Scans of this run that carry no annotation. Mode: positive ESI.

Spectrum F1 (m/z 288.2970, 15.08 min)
strong (>30%): 88.0794 106.0901 288.2936
medium (5-30%): 70.0688 102.0938 145.0069 248.9912 250.9678 252.9570 270.2926

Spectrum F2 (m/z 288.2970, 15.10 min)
strong (>30%): 70.0698 88.0779 106.0895 146.1092
medium (5-30%): 85.1034 88.1241 151.0716 192.9869 250.9698 270.2831

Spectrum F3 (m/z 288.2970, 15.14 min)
strong (>30%): 70.0684 88.0800 106.0904 288.2930
medium (5-30%): 71.0716 104.0928 107.0681 121.9157 203.0601 270.2782

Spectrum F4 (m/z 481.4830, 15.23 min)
strong (>30%): 240.2381
medium (5-30%): 88.0792 241.2419 242.2533
weak (<5%): 212.2417 243.2559 252.2340

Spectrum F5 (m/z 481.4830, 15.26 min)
strong (>30%): 88.0783 240.2379
medium (5-30%): 241.2406 242.2542 243.2579
weak (<5%): 212.2367

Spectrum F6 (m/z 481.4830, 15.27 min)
strong (>30%): 240.2376
medium (5-30%): 88.0786 241.2422 242.2532
weak (<5%): 212.2420 243.2542

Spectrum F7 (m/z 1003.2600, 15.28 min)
strong (>30%): 1003.2587
weak (<5%): 291.2375 329.2170 676.4742 693.4806 694.4887 695.4893 983.7032 984.7032 1001.7185

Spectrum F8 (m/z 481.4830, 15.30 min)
strong (>30%): 88.0791 240.2370
medium (5-30%): 241.2409 242.2534 243.2579

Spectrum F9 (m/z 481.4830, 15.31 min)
strong (>30%): 88.0787 240.2362 242.2520
medium (5-30%): 241.2405
weak (<5%): 212.2436 243.2520 252.2391

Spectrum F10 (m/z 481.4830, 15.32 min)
strong (>30%): 240.2377
medium (5-30%): 88.0790 241.2398 242.2532 243.2564
weak (<5%): 252.2394

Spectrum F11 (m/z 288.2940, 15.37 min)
strong (>30%): 88.0786 106.0891 288.2944
medium (5-30%): 70.0679 71.0696 153.8735 240.9467 248.9941 249.0395 270.2841

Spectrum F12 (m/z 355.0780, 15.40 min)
strong (>30%): 73.0490 250.9692 252.9518
medium (5-30%): 88.0279 153.1001 192.9784 252.9742 253.0026 268.0505 285.0065

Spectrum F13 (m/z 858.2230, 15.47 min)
strong (>30%): 858.2166
weak (<5%): 285.0766 856.2156

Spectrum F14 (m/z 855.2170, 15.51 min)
strong (>30%): 855.2181
weak (<5%): 269.0018 487.0338

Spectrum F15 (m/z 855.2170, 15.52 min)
strong (>30%): 855.2189
weak (<5%): 407.3275 552.2588 666.8220

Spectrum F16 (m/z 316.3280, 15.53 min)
strong (>30%): 88.0796 106.0894 316.3281
medium (5-30%): 70.0681 71.0838 85.1044 86.0632 106.1029 107.0901 298.3082

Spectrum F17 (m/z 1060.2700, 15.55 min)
strong (>30%): 1060.2682
weak (<5%): 221.0883

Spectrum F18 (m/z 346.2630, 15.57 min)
strong (>30%): 149.0334 346.2632
medium (5-30%): 150.0412 162.0412
weak (<5%): 109.0143 136.0243 148.0263 151.0310 163.0445 176.0577

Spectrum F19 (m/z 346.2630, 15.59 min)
strong (>30%): 149.0332 346.2630
medium (5-30%): 150.0395 162.0419
weak (<5%): 109.0136 117.0603 136.0251 148.0229 151.0310 163.0454

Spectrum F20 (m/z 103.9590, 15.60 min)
strong (>30%): 92.0489 93.0625
medium (5-30%): 65.0382 67.0450 75.0682 77.0432 79.0593 90.0541

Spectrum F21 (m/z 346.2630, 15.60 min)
strong (>30%): 149.0331 346.2628
medium (5-30%): 150.0392 162.0417
weak (<5%): 109.0128 136.0251 148.0254 151.0309 163.0466 176.0581

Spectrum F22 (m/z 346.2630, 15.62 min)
strong (>30%): 149.0334 346.2623
medium (5-30%): 150.0390 162.0405
weak (<5%): 109.0136 136.0250 148.0246 151.0277 163.0469 176.0576

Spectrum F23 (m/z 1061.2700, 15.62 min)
strong (>30%): 1061.2662
weak (<5%): 1059.2654

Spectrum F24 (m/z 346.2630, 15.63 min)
strong (>30%): 149.0336 346.2627
medium (5-30%): 150.0405 162.0408
weak (<5%): 109.0138 136.0263 148.0270 163.0467 176.0570 204.0836

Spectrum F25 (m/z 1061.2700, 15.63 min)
strong (>30%): 1061.2651
weak (<5%): 1059.2583

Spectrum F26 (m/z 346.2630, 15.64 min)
strong (>30%): 149.0341 346.2616
medium (5-30%): 109.0161 150.0390 162.0417 163.0457
weak (<5%): 136.0254 148.0268 176.0579 268.0663

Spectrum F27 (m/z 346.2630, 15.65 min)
strong (>30%): 149.0326 346.2624
medium (5-30%): 109.0140 150.0405 162.0408 176.0536
weak (<5%): 148.0221 153.8596 163.0402 268.0667

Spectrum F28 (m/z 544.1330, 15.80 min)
strong (>30%): 543.1295 544.1301

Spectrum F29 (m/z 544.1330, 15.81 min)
strong (>30%): 543.1294 544.1287

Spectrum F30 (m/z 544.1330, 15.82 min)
strong (>30%): 543.1286 544.1287
weak (<5%): 543.1984 544.1988
